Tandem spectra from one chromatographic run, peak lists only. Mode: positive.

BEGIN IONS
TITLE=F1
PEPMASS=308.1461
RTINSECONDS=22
85.0423 7
97.0289 10
97.0423 7
99.0463 14
101.0403 8
101.0601 15
103.0363 8
110.0612 8
111.0413 10
122.8615 7
127.0408 24
129.0355 9
129.0566 8
131.0702 19
141.0328 9
145.0494 7
148.0938 7
151.1128 17
153.0376 14
157.0877 13
170.0481 31
171.0447 100
187.0629 15
188.0634 35
189.0561 72
190.0560 11
199.0644 9
206.0936 7
228.0662 8
249.0778 19
273.0772 11
273.1125 18
291.1331 11
291.1881 9
293.1803 8
308.1463 9
END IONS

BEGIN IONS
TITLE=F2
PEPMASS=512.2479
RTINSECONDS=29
89.0598 2
133.0869 4
145.0491 7
151.1121 7
163.0600 8
169.1221 3
171.1372 1
177.1133 2
180.0867 8
181.0906 1
187.1330 4
248.1168 3
249.0798 37
250.0815 4
265.1396 100
266.1055 9
266.1429 14
267.1035 2
267.1423 1
286.0685 1
349.1845 2
495.2421 1
END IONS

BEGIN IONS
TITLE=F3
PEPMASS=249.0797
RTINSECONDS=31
107.0864 2
111.0752 1
123.1172 5
131.0733 1
145.0471 1
151.1120 100
152.1147 10
153.0865 1
170.1256 1
173.0755 1
213.1238 2
231.0847 1
232.0949 1
249.0785 29
END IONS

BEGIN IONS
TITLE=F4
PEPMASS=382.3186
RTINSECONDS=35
72.0808 3
156.1381 22
157.1407 2
183.1489 100
184.1525 14
200.1748 1
END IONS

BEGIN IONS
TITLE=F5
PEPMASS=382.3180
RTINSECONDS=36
72.0816 2
156.1384 22
157.1416 2
183.1490 100
184.1524 12
185.1544 1
END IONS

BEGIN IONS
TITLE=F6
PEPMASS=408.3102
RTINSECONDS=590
81.0186 15
94.0264 5
95.0869 5
105.0658 4
123.1161 5
135.1165 7
149.1320 23
150.0900 10
150.1325 4
151.0953 6
163.1472 9
164.1030 4
175.1484 4
177.1665 5
178.1211 11
179.1770 4
191.1396 4
191.1792 30
192.1345 7
192.1855 4
203.1803 20
205.1972 21
206.1509 9
217.1910 9
220.1651 11
221.1741 28
222.1819 8
236.1605 25
237.1711 7
248.1606 5
250.1763 100
251.1789 14
266.1726 26
271.2389 4
362.3056 6
406.2990 8
END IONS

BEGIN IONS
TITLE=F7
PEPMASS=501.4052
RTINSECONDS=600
135.1187 5
147.1163 5
163.1462 4
177.1648 12
203.1767 6
205.1579 24
217.1939 19
236.1275 67
237.1316 15
245.1909 6
254.1368 47
255.1417 12
310.1999 100
311.2025 34
312.2123 6
313.2569 5
366.2623 6
383.3285 5
405.3477 4
422.3228 8
423.3607 53
424.3640 15
425.3739 4
439.3119 7
440.3176 4
441.3716 58
442.3745 20
443.3792 5
453.3393 4
463.3510 4
471.3441 6
482.3481 8
483.3721 5
485.3649 15
499.3729 6
501.4046 21
END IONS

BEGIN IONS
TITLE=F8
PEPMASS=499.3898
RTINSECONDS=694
109.0990 6
135.1160 5
147.1157 5
151.1469 10
177.1635 15
189.1629 8
191.1821 10
205.1616 6
217.1965 5
233.1891 5
245.1880 6
247.2077 5
249.1836 5
259.2423 13
260.2483 28
271.2433 6
332.2624 4
421.3483 11
422.3361 8
423.3590 100
424.3621 28
425.3289 5
437.3376 21
438.3290 10
439.3603 85
440.3704 13
441.3730 43
442.3771 13
443.3641 12
451.3228 4
463.3302 4
465.3760 18
466.3794 4
483.3865 5
483.4043 7
497.3531 16
END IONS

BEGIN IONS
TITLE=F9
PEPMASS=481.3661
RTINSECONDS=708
92.0690 1
95.0866 1
107.0889 1
109.1039 1
133.0916 1
148.1176 1
150.9376 1
166.1646 1
177.1621 1
191.1774 1
225.0740 3
339.2773 1
382.1020 1
398.3423 1
421.3051 4
421.3500 1
422.2864 1
422.2936 1
422.3113 1
423.3089 1
423.3605 2
440.3211 1
441.0952 1
441.3616 2
445.3666 1
447.3851 1
461.3543 1
462.3560 1
463.3557 21
463.4261 1
464.3604 6
465.3526 2
467.3164 1
467.3516 1
479.3118 26
481.3651 100
END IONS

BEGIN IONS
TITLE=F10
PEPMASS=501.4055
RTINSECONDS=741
109.1005 11
123.1173 5
161.1305 11
163.1505 6
165.0908 21
175.1483 7
177.1645 23
189.1631 5
191.1781 9
201.1630 5
203.1422 5
203.1798 24
205.1201 10
205.1571 15
217.1954 21
218.1985 6
221.1897 8
235.2040 7
365.3214 12
383.3324 17
384.3416 5
421.3438 18
422.3478 11
423.3598 56
424.3643 17
425.3764 7
439.3536 18
440.3578 9
441.3725 100
442.3741 33
461.3411 5
463.3563 5
467.3580 6
487.3759 27
499.3855 10
501.4044 29
END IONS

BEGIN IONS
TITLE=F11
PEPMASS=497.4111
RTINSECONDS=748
88.0791 7
109.0993 5
133.0982 5
149.1380 5
161.1320 6
177.1624 9
191.1784 11
203.1442 10
203.1812 8
215.1760 5
217.1565 9
217.1962 20
221.1964 7
235.2056 10
241.1048 49
245.1895 3
257.1957 3
283.1777 3
311.2412 3
353.2353 5
421.3475 59
422.3537 10
422.4086 4
423.3636 11
435.3230 5
439.3549 100
440.3585 17
441.3715 21
442.3942 4
451.3169 4
458.4016 3
478.4189 4
479.3427 3
483.3718 11
495.3012 5
495.3422 10
END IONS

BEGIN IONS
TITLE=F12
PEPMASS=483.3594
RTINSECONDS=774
107.0887 6
109.1010 9
121.0996 7
133.0871 10
145.0585 9
165.0950 8
167.0699 12
168.0429 7
189.1719 7
192.1814 7
201.1606 13
205.1273 6
217.1881 9
227.1977 6
245.2365 7
259.2347 7
283.1833 14
311.2680 7
338.3373 8
407.3834 13
423.3302 26
424.3284 11
425.2900 6
425.3308 19
425.3637 31
435.3214 6
437.3445 7
441.3676 14
443.3923 9
463.3412 6
465.3461 11
465.3758 8
467.3640 17
469.3686 9
481.3613 43
483.3632 100
END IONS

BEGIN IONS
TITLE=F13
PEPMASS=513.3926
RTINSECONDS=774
109.0998 24
111.0805 8
121.1009 11
123.1158 11
134.0863 7
137.1294 9
149.1307 11
163.1468 9
165.0860 8
167.0714 65
177.1651 14
191.1778 9
193.0811 9
205.0882 7
205.1933 13
207.1023 27
208.1047 8
215.1026 8
233.1231 7
253.1077 14
260.2501 8
261.1499 9
277.1811 7
303.1945 12
365.2424 8
425.3047 100
425.3969 6
426.3075 30
437.3496 13
438.3419 8
439.3411 7
451.3519 16
452.3422 10
453.3617 23
455.3484 11
511.4233 9
END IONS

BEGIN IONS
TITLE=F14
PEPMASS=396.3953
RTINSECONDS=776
71.0882 2
83.0629 2
97.1037 6
101.0567 2
109.1060 4
114.0911 3
121.0990 2
123.1131 3
125.0938 3
125.1278 3
135.1132 6
142.1216 2
149.1309 2
163.1455 3
165.1660 2
177.0915 4
177.1632 2
189.1646 2
191.1765 3
195.1274 2
205.1941 3
240.2328 2
254.2489 3
268.2544 2
303.3047 4
304.3045 2
321.3134 19
322.3145 2
337.2697 44
338.2762 9
338.3400 100
338.3833 3
339.2847 2
339.3427 19
379.2413 2
380.2517 2
END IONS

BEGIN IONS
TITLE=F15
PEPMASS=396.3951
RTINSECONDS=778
83.0966 2
95.0834 6
97.0636 2
97.1037 8
107.0844 2
125.1325 3
135.1210 3
137.0572 2
137.1274 3
139.1136 2
140.1519 2
147.1188 4
153.1619 2
163.1450 4
177.1614 5
184.1642 2
189.1616 5
191.1829 4
198.1875 4
212.2050 2
226.2229 3
229.1991 2
242.1167 2
273.1806 2
303.2969 6
321.3156 15
321.3739 3
336.0262 2
337.2694 100
338.2759 21
338.3391 97
339.3446 11
339.3993 2
379.2524 2
379.3027 2
379.3359 3
END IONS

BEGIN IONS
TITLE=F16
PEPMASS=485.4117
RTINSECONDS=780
89.0593 4
95.0850 8
109.1053 3
121.1011 4
133.0853 4
147.1191 6
149.1332 6
167.1107 5
177.1131 3
177.1640 7
187.1511 4
189.1639 15
191.1796 37
192.1804 3
203.1782 19
209.1539 7
217.1934 27
223.1690 6
231.1748 10
235.1661 5
237.1821 5
249.1858 7
263.1965 4
409.3820 6
413.3481 11
421.3415 13
425.3414 4
427.3552 100
428.3582 18
439.3555 71
457.3653 6
467.3785 5
468.3507 3
469.3619 4
471.3818 45
485.4071 29
END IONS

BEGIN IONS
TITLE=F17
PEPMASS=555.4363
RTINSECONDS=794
162.1273 1
163.1122 1
190.1232 3
208.1329 2
218.1180 2
234.1114 4
235.1161 1
236.1280 17
237.1304 3
252.1214 4
254.1383 100
255.1410 16
256.1413 2
272.1501 3
366.2623 9
367.2673 2
478.3833 2
555.4326 1
END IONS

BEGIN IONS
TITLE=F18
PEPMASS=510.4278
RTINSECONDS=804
449.3384 5
450.3427 3
451.3387 2
451.3683 1
467.3619 1
491.4185 2
492.4331 1
508.3814 1
508.5426 100
508.6611 1
END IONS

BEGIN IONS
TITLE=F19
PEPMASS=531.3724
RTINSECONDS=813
88.0753 35
102.0899 2
121.0655 3
123.1170 3
142.9429 3
157.0874 3
173.1028 3
175.1436 5
177.1610 5
189.1620 4
201.0673 3
203.1756 3
205.1582 5
205.1919 6
217.1975 3
221.1558 2
250.8680 3
275.1469 3
397.3550 2
409.3732 5
417.2495 8
427.3179 3
443.3940 3
453.3404 3
453.3773 7
454.3842 3
455.3570 10
468.4647 2
469.3895 8
473.3191 42
474.3155 4
475.3954 6
491.3459 6
494.4016 3
513.3922 3
531.3682 100
END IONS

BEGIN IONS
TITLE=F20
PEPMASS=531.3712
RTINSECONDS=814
82.9471 3
88.0790 25
90.9811 2
102.0638 3
133.0857 7
137.1323 4
138.0584 3
149.1383 4
185.1153 2
187.1143 3
205.1945 3
206.1960 3
214.2486 3
235.1709 3
245.1828 2
269.2174 3
369.2905 3
409.3918 4
410.3821 2
417.2541 6
423.3683 6
426.3689 3
443.8839 2
451.3595 5
453.3628 14
455.3491 3
455.3851 3
466.7839 2
468.3744 3
469.3852 6
473.3162 56
474.3166 11
513.3723 5
513.4465 2
526.2686 3
531.3696 100
END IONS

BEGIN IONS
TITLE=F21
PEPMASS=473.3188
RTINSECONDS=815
109.0995 3
147.1194 4
153.1263 3
157.1213 3
163.1506 3
171.0629 8
173.0808 4
191.1808 6
205.1968 10
217.1948 5
219.2071 4
229.1879 3
303.2272 3
323.2931 3
355.2762 3
361.1961 21
362.1956 4
365.3155 3
367.3271 3
397.3394 4
399.3239 3
411.3582 5
413.2654 5
413.3341 3
415.3641 12
417.2548 76
418.2617 21
439.3611 5
441.3282 3
441.3763 6
455.3450 9
456.3530 7
457.3721 14
458.3596 5
471.3736 6
473.3172 100
END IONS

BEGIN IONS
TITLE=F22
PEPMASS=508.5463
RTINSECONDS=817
83.0240 1
85.1009 1
86.0996 1
89.0601 4
133.0865 6
151.0923 1
177.1116 2
178.1110 1
195.1214 1
221.1373 1
239.1461 4
240.1503 1
341.3383 1
429.3772 1
447.3131 1
447.3546 1
449.3405 12
450.3660 2
451.3503 5
452.3529 1
465.3232 1
467.3456 4
468.3490 1
475.4143 1
489.4166 4
490.3780 1
490.4140 2
491.3781 1
491.4283 24
492.4321 8
508.5445 100
END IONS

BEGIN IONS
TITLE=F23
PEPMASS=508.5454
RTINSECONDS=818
89.0604 3
133.0832 6
177.1093 3
183.2110 1
193.8966 1
239.1490 7
240.1536 2
240.1796 1
341.3410 2
385.3656 1
447.3202 1
449.3361 17
450.3340 5
451.3514 6
465.3754 1
467.3487 8
468.3502 3
472.3738 1
489.4051 3
490.4149 2
491.3682 1
491.4304 25
492.4332 10
493.3774 1
493.4384 1
506.4221 1
508.5439 100
END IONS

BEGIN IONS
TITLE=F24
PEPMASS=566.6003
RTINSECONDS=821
82.9490 6
83.0232 4
88.0771 4
123.1193 4
124.9591 4
125.0991 4
133.0841 4
137.0534 8
137.1281 4
162.1429 4
168.0332 6
177.1618 5
203.1758 4
229.1526 4
268.1846 4
305.1829 4
310.3091 4
312.3365 4
408.3954 4
409.3842 4
421.3159 6
421.3600 4
434.3159 4
452.8921 5
461.3328 6
507.3603 9
508.3612 9
508.5441 100
509.3246 4
509.5506 19
547.4404 12
549.4200 5
552.5183 4
564.1812 10
564.1978 8
566.5921 4
END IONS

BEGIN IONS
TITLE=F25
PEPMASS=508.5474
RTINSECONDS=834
88.0753 1
95.0886 1
164.1516 1
205.1096 1
447.3255 5
448.3234 1
449.3322 2
450.3472 1
451.3524 1
465.3710 1
466.3703 1
467.3483 1
472.3870 1
489.4177 4
490.4253 2
491.4092 1
491.4214 1
506.3982 1
508.5448 100
END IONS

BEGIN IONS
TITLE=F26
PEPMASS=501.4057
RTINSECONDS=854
95.0863 3
109.1008 5
121.1012 5
123.1169 3
135.1167 4
147.1154 4
149.1330 6
163.1474 4
167.1051 6
175.1489 3
177.1640 7
181.1212 4
189.1638 5
191.1792 33
192.1824 4
195.1351 5
203.1790 13
205.1965 4
217.1940 13
221.1558 3
223.1681 3
231.2085 3
237.1851 10
251.1996 13
407.3665 10
423.3624 6
425.3776 4
441.3716 100
442.3751 28
443.3816 8
461.3391 3
463.3535 85
467.3866 3
481.3647 4
499.4178 3
501.4071 4
END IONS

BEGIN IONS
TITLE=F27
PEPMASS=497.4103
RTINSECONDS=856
79.0509 15
102.1005 23
109.1011 26
121.1010 25
135.1103 19
137.1369 29
165.1617 14
167.1079 19
179.1149 15
191.1768 18
199.1273 15
205.1956 16
236.1263 34
237.1018 15
247.2066 18
261.1864 19
283.1714 24
367.2958 17
424.3552 15
439.3545 100
439.4111 30
440.3586 21
441.3786 43
442.3822 15
453.2691 15
455.3410 17
456.3980 21
463.4138 49
464.4140 34
478.3968 17
479.4373 18
495.3197 36
495.3332 38
495.3702 31
495.3821 22
495.4624 16
END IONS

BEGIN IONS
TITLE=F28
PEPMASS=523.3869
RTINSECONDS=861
83.0222 4
461.3387 5
462.3474 1
463.3549 100
464.3572 37
465.3609 7
481.3659 23
482.3661 9
505.3817 1
523.3880 6
END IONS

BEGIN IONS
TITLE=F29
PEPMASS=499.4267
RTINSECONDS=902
109.1024 17
124.1195 5
125.0636 5
163.1464 10
167.0497 4
169.0470 23
177.1543 4
187.0599 28
191.1774 12
205.2007 8
219.1987 5
243.1208 18
299.1846 15
409.3368 5
411.3070 7
419.3319 8
421.3436 10
438.3488 6
439.3654 18
439.4163 4
440.3646 5
441.3012 27
441.3748 46
442.3753 16
461.2973 4
461.3373 5
463.4442 7
465.3737 6
465.4411 4
466.3974 5
467.3780 5
483.3846 10
484.3968 10
485.3804 16
497.3870 18
499.4251 100
END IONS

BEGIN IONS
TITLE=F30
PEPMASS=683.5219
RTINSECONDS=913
81.0704 2
137.1314 1
189.1654 1
191.1791 2
203.1782 2
216.1392 1
217.1944 2
234.1488 1
244.1322 3
251.0924 3
259.2382 2
262.1460 5
272.1284 1
280.1524 1
288.1277 2
290.1371 6
306.1329 4
307.1372 2
308.1487 100
309.1522 20
310.1563 2
326.1588 7
327.1652 2
362.1925 3
364.2102 27
365.2138 3
382.2220 24
383.2244 5
409.3802 5
420.2701 1
492.3361 2
494.3481 26
495.3506 7
550.4036 3
606.4713 3
607.4755 1
END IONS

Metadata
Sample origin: Euphorbia platyclada
MS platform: Maxis II q-TOF
Preparation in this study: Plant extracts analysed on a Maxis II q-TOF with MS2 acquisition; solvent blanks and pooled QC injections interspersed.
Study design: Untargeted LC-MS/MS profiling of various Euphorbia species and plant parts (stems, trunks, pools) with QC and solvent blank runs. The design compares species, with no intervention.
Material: stem
Project: Various plant parts
Keywords: Euphorbia, LC-MS
